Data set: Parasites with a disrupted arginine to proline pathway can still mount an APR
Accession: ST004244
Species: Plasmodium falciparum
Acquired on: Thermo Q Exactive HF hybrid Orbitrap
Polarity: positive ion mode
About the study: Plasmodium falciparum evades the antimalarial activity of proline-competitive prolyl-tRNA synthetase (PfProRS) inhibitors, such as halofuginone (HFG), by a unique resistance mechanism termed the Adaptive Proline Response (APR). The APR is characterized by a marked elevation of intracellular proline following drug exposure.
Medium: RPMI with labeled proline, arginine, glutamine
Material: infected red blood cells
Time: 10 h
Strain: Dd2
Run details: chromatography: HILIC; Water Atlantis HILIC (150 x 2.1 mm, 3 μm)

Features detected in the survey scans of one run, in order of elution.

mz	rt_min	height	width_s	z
214.089	0.43	1.8e6	1	-
123.079	0.47	4.2e5	1	-
194.154	0.47	7.9e5	1	1
141.000	0.48	3.2e6	1	1
100.112	0.48	1.9e6	1	-
77.038	0.48	9.7e5	2	1
215.089	0.48	8.3e5	1	-
171.149	0.48	6.6e5	2	1
212.074	0.48	6.4e5	2	1
217.088	0.48	4.6e5	2	-
130.159	0.48	4.4e5	2	-
259.147	0.48	4.3e5	1	1
116.107	0.48	4.1e5	14	-
215.086	0.48	4.1e5	2	-
100.075	0.49	3.3e6	2	-
279.092	0.49	8.7e5	76	-
169.170	0.49	6.6e5	1	-
163.133	0.49	6.0e5	3	-
100.112	0.50	1.4e6	2	-
146.154	0.50	4.5e5	2	-
128.143	0.51	2.3e6	2	-
146.154	0.51	6.0e5	1	-
100.075	0.51	3.4e6	7	-
171.185	0.51	1.5e6	2	1
169.170	0.52	8.8e5	2	-
118.065	0.53	6.8e5	2	-
171.185	0.54	2.3e6	2	-
118.123	0.54	1.6e6	2	1
146.154	0.54	7.3e5	1	-
195.087	0.54	6.4e5	7	-
128.143	0.55	3.2e6	2	1
100.112	0.55	1.7e6	3	1
173.201	0.55	1.2e6	4	-
169.170	0.55	9.6e5	3	1
145.170	0.55	1.2e6	4	1
130.159	0.55	4.1e5	13	1
118.123	0.55	1.7e6	10	1
103.131	0.56	2.9e6	2	-
173.201	0.56	1.2e6	2	1
202.236	0.56	7.5e5	2	-
141.000	0.56	6.0e5	3	-
128.143	0.57	3.1e6	2	-
202.236	0.57	9.1e5	3	-
186.221	0.58	1.9e6	11	-
194.154	0.59	3.8e5	13	-
141.000	0.59	4.6e5	2	-
128.143	0.60	2.6e6	4	-
202.236	0.61	7.0e5	2	-
118.065	0.62	5.5e5	8	-
158.027	0.62	1.2e6	4	-
145.170	0.64	9.8e5	3	-
141.000	0.66	4.3e5	1	-
100.112	0.67	1.4e6	2	-
146.154	0.67	5.5e5	7	-
100.075	0.68	2.9e6	3	-
145.170	0.68	9.8e5	2	-
158.027	0.69	1.0e6	3	-
141.000	0.69	4.1e5	2	-
173.201	0.70	7.4e5	18	-
158.027	0.71	1.1e6	1	-
100.075	0.74	2.9e6	3	-
128.143	0.74	1.5e6	3	-
100.112	0.74	1.2e6	6	-
146.154	0.75	4.8e5	1	-
118.065	0.75	4.6e5	2	-
186.221	0.76	1.2e6	3	-
146.154	0.77	4.6e5	3	-
128.143	0.77	1.4e6	7	-
118.123	0.77	1.1e6	2	-
145.170	0.77	8.7e5	6	-
100.076	0.78	2.6e6	2	-
171.185	0.78	1.1e6	6	-
169.170	0.79	4.7e5	5	-
100.075	0.79	2.7e6	2	1
195.087	0.80	7.6e5	9	-
186.221	0.81	1.2e6	4	-
146.154	0.82	4.3e5	2	-
118.065	0.83	4.7e5	6	-
118.123	0.84	1.0e6	2	-
158.027	0.85	9.7e5	2	-
158.027	0.88	1.2e6	3	-
145.170	0.88	7.2e5	7	-
100.075	0.88	2.8e6	3	-
118.065	0.88	4.8e5	3	-
141.000	0.88	4.4e5	6	1
171.185	0.88	8.7e5	2	-
100.075	0.90	2.9e6	4	-
195.087	0.90	8.7e5	3	-
125.090	0.90	6.1e5	4	-
146.154	0.90	3.6e5	2	-
128.143	0.90	1.2e6	2	-
186.221	0.90	1.1e6	3	-
118.123	0.91	8.9e5	5	-
125.090	0.91	5.5e5	2	-
171.185	0.91	1.0e6	2	-
158.027	0.92	1.0e6	2	-
195.087	0.93	8.7e5	3	-
100.112	0.93	8.2e5	4	-
197.173	0.93	4.2e5	2	1
163.133	0.93	3.5e5	4	-
